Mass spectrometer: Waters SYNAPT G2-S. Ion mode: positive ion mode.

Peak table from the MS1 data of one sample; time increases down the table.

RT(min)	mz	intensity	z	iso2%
11.65	911.744	1.2e3	-	-
11.65	125.071	1.1e3	-	-
11.65	911.715	1.0e3	-	-
11.65	365.136	8.9e2	-	-
11.65	927.762	8.5e2	-	-
11.67	579.532	2.6e3	-	-
11.67	135.092	1.2e3	-	-
11.67	268.130	7.3e2	-	-
11.67	837.770	6.4e2	-	-
11.68	789.601	1.1e3	-	-
11.68	799.675	9.5e2	-	-
11.68	803.698	9.2e2	-	-
11.68	126.066	7.6e2	-	-
11.68	706.508	7.4e2	-	-
11.70	550.490	2.4e3	-	-
11.70	524.474	2.0e3	-	-
11.70	1094.236	1.3e3	1	-
11.70	602.521	1.3e3	-	-
11.70	775.586	7.7e2	-	-
11.70	670.950	7.5e2	-	-
11.72	509.455	1.3e3	-	-
11.72	901.648	1.0e3	1	-
11.72	191.093	9.9e2	-	-
11.72	893.752	6.9e2	-	-
11.74	939.739	7.3e2	-	-
11.75	397.328	1.1e3	-	-
11.75	917.697	8.8e2	-	-
11.75	887.714	8.3e2	-	-
11.78	885.675	1.1e3	-	-
11.78	761.573	1.0e3	-	-
11.78	813.599	8.7e2	-	-
11.80	152.082	1.8e3	-	-
11.80	692.466	1.1e3	-	-
11.81	179.093	1.8e3	-	-
11.81	391.283	1.6e3	-	-
11.81	720.526	8.7e2	-	-
11.81	254.114	6.8e2	-	-
11.81	940.827	6.4e2	-	-
11.83	575.502	3.2e3	-	-
11.83	152.101	1.6e3	-	-
11.83	911.734	1.2e3	-	-
11.83	874.783	1.1e3	-	-
11.83	156.113	7.2e2	-	-
11.85	370.354	9.1e2	-	-
11.85	677.942	9.0e2	-	-
11.85	820.670	8.2e2	-	-
11.85	861.714	6.3e2	-	-
11.87	429.088	9.4e2	-	-
11.87	862.783	8.3e2	-	-
11.87	247.129	7.1e2	-	-
11.87	118.086	6.6e2	-	-
11.88	233.078	1.0e3	-	-
11.88	913.751	9.7e2	-	-
11.88	536.474	7.6e2	-	-
11.88	139.087	7.4e2	-	-
11.88	886.677	7.0e2	-	-
11.88	894.704	6.8e2	-	-
11.88	835.755	6.6e2	-	-
11.90	382.224	2.8e3	-	-
11.90	840.712	2.6e3	-	-
11.90	355.070	1.7e3	-	-
11.90	380.223	1.5e3	-	-
11.90	850.782	1.2e3	-	-
11.90	261.109	1.2e3	-	-
11.90	193.126	1.0e3	-	-
11.90	801.628	9.6e2	-	-
11.90	953.720	7.0e2	-	-
11.93	369.351	2.7e3	-	-
11.93	819.670	2.0e3	-	-
11.93	125.091	8.4e2	-	-
11.93	453.785	8.4e2	-	-
11.93	123.964	7.8e2	-	-
11.93	927.769	7.6e2	-	-
11.93	261.181	7.5e2	-	-
11.94	203.128	1.2e3	-	-
11.94	803.657	9.0e2	-	-
11.94	903.736	7.7e2	-	-
11.94	927.755	7.6e2	-	-
11.94	177.126	7.6e2	-	-
11.96	900.798	1.4e3	-	-
11.96	631.112	1.3e3	1	-
11.96	177.096	8.3e2	-	-
11.96	393.210	7.2e2	-	-
11.98	443.255	2.5e3	-	-
11.98	827.651	1.3e3	-	-
11.98	680.922	1.0e3	-	-
12.00	169.144	2.3e3	-	-
12.00	503.106	1.2e3	-	-
12.00	227.176	8.4e2	-	-
12.00	113.107	7.9e2	-	-
12.00	913.763	7.5e2	-	-
12.00	207.124	7.4e2	-	-
12.00	277.104	6.3e2	-	-
12.01	191.129	2.8e3	-	-
12.01	796.736	1.3e3	-	-
12.01	541.119	1.2e3	-	-
12.01	901.735	1.0e3	-	-
12.01	1096.234	1.0e3	-	-
12.01	257.150	9.4e2	-	-
12.01	233.114	7.3e2	-	-
12.03	140.082	2.3e3	-	-
12.03	843.735	1.8e3	1	-
12.03	281.050	1.7e3	-	-
12.03	761.563	8.6e2	-	-
12.03	789.633	8.5e2	-	-
12.03	870.756	7.9e2	-	-
12.03	495.440	7.9e2	-	-
12.05	937.723	9.4e2	-	-
12.05	910.730	8.6e2	-	-
12.05	409.183	8.1e2	-	-
12.05	162.089	7.9e2	-	-
12.07	137.107	1.8e3	-	-
12.07	234.171	1.1e3	-	-
12.07	867.685	9.1e2	-	-
12.07	810.750	8.3e2	-	-
12.09	761.574	1.0e3	-	-
12.09	911.715	1.0e3	-	-
12.09	199.180	9.0e2	-	-
12.09	274.176	8.9e2	-	-
12.09	296.295	8.2e2	-	-
12.09	174.102	7.5e2	-	-
12.11	802.023	1.9e3	-	-
12.11	812.990	1.7e3	2	-
12.11	791.559	1.3e3	-	-
12.11	535.367	1.0e3	-	-
12.11	827.641	8.8e2	-	-
12.11	242.115	8.1e2	-	-
12.11	205.109	7.7e2	-	-
12.12	804.499	2.0e3	2	-
12.12	794.537	1.3e3	-	-
12.12	121.076	1.3e3	-	-
12.12	887.732	1.1e3	-	-
12.12	876.798	1.0e3	-	-
12.14	772.022	3.1e3	2	-
12.14	769.544	2.3e3	2	-
12.14	527.669	1.8e3	3	-
12.14	123.067	1.5e3	-	-
12.14	208.119	1.2e3	-	-
12.16	512.993	2.6e3	3	-
12.16	514.646	1.8e3	-	-
12.16	519.971	1.8e3	-	-
12.16	507.667	1.8e3	-	-
12.16	409.280	1.2e3	-	-
12.16	236.167	9.2e2	-	-
12.16	849.770	8.6e2	-	-
12.18	498.318	2.1e3	3	-
12.18	505.295	1.6e3	-	-
12.18	803.648	1.2e3	-	-
12.18	218.105	1.1e3	-	-
12.18	842.672	9.7e2	-	-
12.19	717.007	1.9e3	2	-
12.19	500.306	1.7e3	-	-
12.19	359.239	8.4e2	-	-
12.22	694.994	2.6e3	2	-
12.22	705.461	1.9e3	-	-
12.22	485.295	1.8e3	-	-
12.22	697.471	1.7e3	-	-
12.22	677.943	1.1e3	-	-
12.24	683.445	3.0e3	-	-
12.24	675.458	2.2e3	2	-
12.25	201.112	9.4e2	-	-
12.25	816.656	9.4e2	-	-
12.25	901.801	8.2e2	-	-
12.25	177.077	7.8e2	-	-
12.27	661.432	3.2e3	-	-
12.27	653.445	2.6e3	2	-
12.29	639.419	3.2e3	-	-
12.29	576.506	1.4e3	-	-
12.29	553.509	1.0e3	-	-
12.31	631.432	2.6e3	2	-
12.31	591.496	1.5e3	-	-
12.31	166.117	9.6e2	-	-
12.32	609.419	2.8e3	2	-
12.34	595.393	2.3e3	-	-
12.34	587.405	2.0e3	-	-
12.34	154.097	1.6e3	-	-
12.37	1189.774	2.4e3	1	-
12.37	222.171	1.4e3	-	-
12.37	911.711	9.6e2	-	-
12.37	156.113	9.2e2	-	-
12.38	562.915	2.7e3	2	-
12.38	1145.752	2.3e3	-	-
12.38	127.148	2.1e3	-	-
12.38	565.392	2.0e3	-	-
12.38	573.380	1.9e3	-	-
12.38	566.521	1.3e3	-	-
12.38	256.130	1.3e3	-	-
12.38	164.102	1.2e3	-	-
12.38	242.116	8.3e2	-	-
12.40	554.371	3.1e3	2	-
12.40	275.163	2.3e3	-	-
12.40	822.753	1.9e3	-	-
12.40	540.901	1.6e3	-	-
12.40	346.131	1.4e3	-	-
12.40	425.324	1.2e3	-	-
12.40	901.755	1.0e3	-	-
12.40	191.110	9.2e2	-	-
12.42	1101.725	1.7e3	-	-
12.44	529.880	3.0e3	2	-
12.44	537.867	2.9e3	2	-
12.44	540.345	2.9e3	2	-
12.44	548.332	1.9e3	-	-
12.44	527.402	1.9e3	-	-
12.44	532.357	1.6e3	-	-
12.44	236.168	9.1e2	-	-
12.44	182.140	8.8e2	-	-
12.45	887.728	1.1e3	-	-
12.47	507.867	1.7e3	-	-
12.47	518.331	1.6e3	-	-
12.47	296.295	8.0e2	-	-
12.47	359.239	7.8e2	-	-
12.49	901.647	9.3e2	-	-
12.49	725.521	8.7e2	-	-
12.49	799.674	8.1e2	-	-
12.51	128.961	7.4e2	-	-
12.53	659.400	1.1e3	-	-
12.53	168.113	1.0e3	-	-
12.55	125.083	1.9e3	-	-
12.55	735.518	1.2e3	-	-
12.55	521.456	8.6e2	-	-
12.55	409.183	7.9e2	-	-
12.55	209.103	7.7e2	-	-
12.55	174.102	7.3e2	-	-
12.56	884.772	1.1e3	-	-
12.56	844.740	8.9e2	-	-
12.56	125.971	7.2e2	-	-
12.58	244.130	1.0e3	-	-
12.58	799.680	8.7e2	-	-
12.58	261.182	6.8e2	-	-
12.60	816.652	1.3e3	-	-
12.60	311.256	7.4e2	-	-
12.62	205.109	7.6e2	-	-
12.63	617.511	9.2e2	-	-
12.63	393.209	8.1e2	-	-
12.63	677.943	7.8e2	-	-
12.63	978.780	7.7e2	-	-
12.66	109.515	9.3e2	-	-
12.66	479.187	8.2e2	-	-
12.66	210.172	8.0e2	-	-
12.66	414.269	7.2e2	-	-
12.68	733.539	1.4e3	-	-
12.68	689.531	1.3e3	-	-
12.69	579.534	2.3e3	-	-
12.69	706.488	1.3e3	-	-
12.69	339.289	1.1e3	-	-
12.69	495.440	8.7e2	-	-
12.69	937.735	8.0e2	-	-
12.71	825.692	8.7e2	-	-
12.71	606.552	7.0e2	-	-
12.73	705.505	2.6e3	1	-
12.73	901.743	9.7e2	-	-
12.75	977.776	1.1e3	-	-
12.75	887.739	1.0e3	-	-
12.75	827.662	9.2e2	-	-
12.75	617.511	9.2e2	-	-
12.75	156.113	8.1e2	-	-
12.75	192.087	7.2e2	-	-
12.75	125.971	6.8e2	-	-
12.76	823.759	1.1e3	-	-
12.76	903.740	8.2e2	-	-
12.76	1096.235	7.9e2	-	-
12.76	123.075	7.8e2	-	-
12.76	139.050	6.9e2	-	-
12.76	375.214	6.8e2	-	-
12.78	162.088	1.0e3	-	-
12.81	209.103	8.9e2	-	-
12.81	113.107	7.0e2	-	-
12.82	220.155	2.1e3	-	-
12.82	235.167	1.9e3	-	-
12.82	150.086	1.5e3	-	-
12.82	349.182	6.7e2	-	-
12.84	123.092	2.2e3	-	-
12.84	193.126	9.6e2	-	-
12.84	183.160	7.0e2	-	-
12.86	589.518	1.0e3	-	-
12.86	136.075	7.4e2	-	-
12.88	189.113	2.6e3	-	-
12.88	607.388	1.4e3	-	-
12.88	365.136	8.6e2	-	-
12.88	246.146	8.1e2	-	-
12.88	273.168	7.0e2	-	-
12.89	701.407	2.0e3	-	-
12.89	434.334	9.9e2	-	-
12.89	655.930	9.1e2	-	-
12.89	816.654	8.8e2	-	-
12.89	365.157	7.9e2	-	-
12.89	174.102	7.8e2	-	-
12.89	937.749	7.4e2	-	-
12.89	1167.250	7.2e2	-	-
12.89	205.108	6.7e2	-	-
12.91	663.452	3.2e3	1	-
12.91	685.435	1.6e3	-	-
12.91	689.531	1.3e3	-	-
12.91	195.124	1.1e3	-	-
12.91	166.110	1.1e3	-	-
12.91	201.112	9.9e2	-	-
12.91	474.290	7.8e2	-	-
12.93	150.066	9.4e2	-	-
12.93	261.182	8.1e2	-	-
12.93	939.737	6.8e2	-	-
12.95	814.699	9.9e2	-	-
12.95	242.116	9.0e2	-	-
12.95	125.091	8.5e2	-	-
12.95	666.394	7.3e2	-	-
12.95	837.771	7.0e2	-	-
12.95	284.161	7.0e2	-	-
12.97	374.124	8.0e2	-	-
12.99	109.076	2.8e3	-	-
12.99	243.135	2.0e3	-	-
12.99	193.145	1.9e3	-	-
12.99	911.737	1.3e3	-	-
12.99	813.635	9.1e2	-	-
12.99	262.177	7.0e2	-	-
12.99	219.160	6.0e2	-	-
13.01	383.330	1.2e3	-	-
13.01	803.696	8.8e2	-	-
13.01	183.124	8.8e2	-	-
13.01	179.111	8.5e2	-	-
13.02	849.771	8.8e2	-	-
13.02	233.114	7.9e2	-	-
13.02	611.904	7.1e2	-	-
13.04	173.081	2.3e3	-	-
13.04	719.523	2.0e3	-	-
13.04	130.159	1.8e3	-	-
13.04	703.547	1.2e3	-	-
13.04	451.155	1.1e3	-	-
13.04	233.078	1.0e3	-	-
13.04	678.444	9.5e2	-	-
13.04	911.710	9.2e2	-	-
13.04	644.380	6.4e2	-	-
13.06	875.613	1.9e3	-	-
13.06	228.123	1.1e3	-	-
13.06	887.734	1.1e3	-	-
13.06	681.417	8.2e2	-	-
13.06	152.094	8.2e2	-	-
13.06	281.051	8.1e2	-	-
13.06	681.994	8.0e2	-	-
13.06	126.066	6.9e2	-	-
13.06	861.712	6.9e2	-	-
13.06	691.490	6.8e2	-	-
13.07	222.134	8.0e2	-	-
13.07	277.104	7.3e2	-	-
13.07	797.740	7.0e2	-	-
13.10	125.107	2.1e3	-	-
13.10	186.077	9.2e2	-	-
13.10	1168.253	8.6e2	-	-
13.10	670.949	8.1e2	-	-
13.10	133.076	7.7e2	-	-
13.10	128.961	7.6e2	-	-
13.12	937.726	9.6e2	-	-
13.12	207.124	8.7e2	-	-
13.12	876.614	8.3e2	-	-
13.12	150.078	7.9e2	-	-
13.12	775.586	7.2e2	-	-
13.12	183.160	7.0e2	-	-
13.14	208.155	2.3e3	-	-
13.14	917.699	7.4e2	-	-
13.14	282.145	6.5e2	-	-
13.15	206.104	1.4e3	-	-
13.15	720.528	1.0e3	-	-
13.15	901.729	8.8e2	-	-
13.15	349.182	8.0e2	-	-
13.15	686.449	7.4e2	-	-
13.15	606.552	7.4e2	-	-
13.15	139.050	7.3e2	-	-
13.15	296.294	7.0e2	-	-
13.17	689.533	1.1e3	-	-
13.17	937.714	1.0e3	-	-
13.17	836.654	8.1e2	-	-
13.17	390.098	6.8e2	-	-
13.19	215.125	2.4e3	-	-
13.19	659.401	8.3e2	-	-
13.19	885.772	7.5e2	-	-
13.19	803.621	7.5e2	-	-
13.20	128.118	1.1e3	-	-
13.20	677.942	9.3e2	-	-
13.20	268.130	8.6e2	-	-
13.20	815.615	6.7e2	-	-
13.22	200.093	1.6e3	-	-
13.22	858.639	1.2e3	1	-
13.22	207.136	9.4e2	-	-
13.22	927.765	8.1e2	-	-
13.22	787.672	7.2e2	-	-
13.25	166.134	1.8e3	-	-
13.25	210.171	8.2e2	-	-
13.25	1170.252	6.2e2	-	-
13.26	171.149	2.4e3	-	-
13.26	913.732	8.4e2	-	-
13.26	862.783	7.8e2	-	-
13.26	183.124	7.7e2	-	-
13.26	875.787	6.8e2	-	-
13.28	874.610	2.9e3	-	-
13.28	801.647	1.1e3	-	-
13.28	132.056	8.9e2	-	-
13.28	901.761	8.8e2	-	-
13.28	885.670	8.1e2	-	-
13.28	247.130	7.9e2	-	-
13.28	927.744	7.3e2	-	-
13.28	939.757	7.1e2	-	-
13.30	720.526	1.0e3	-	-
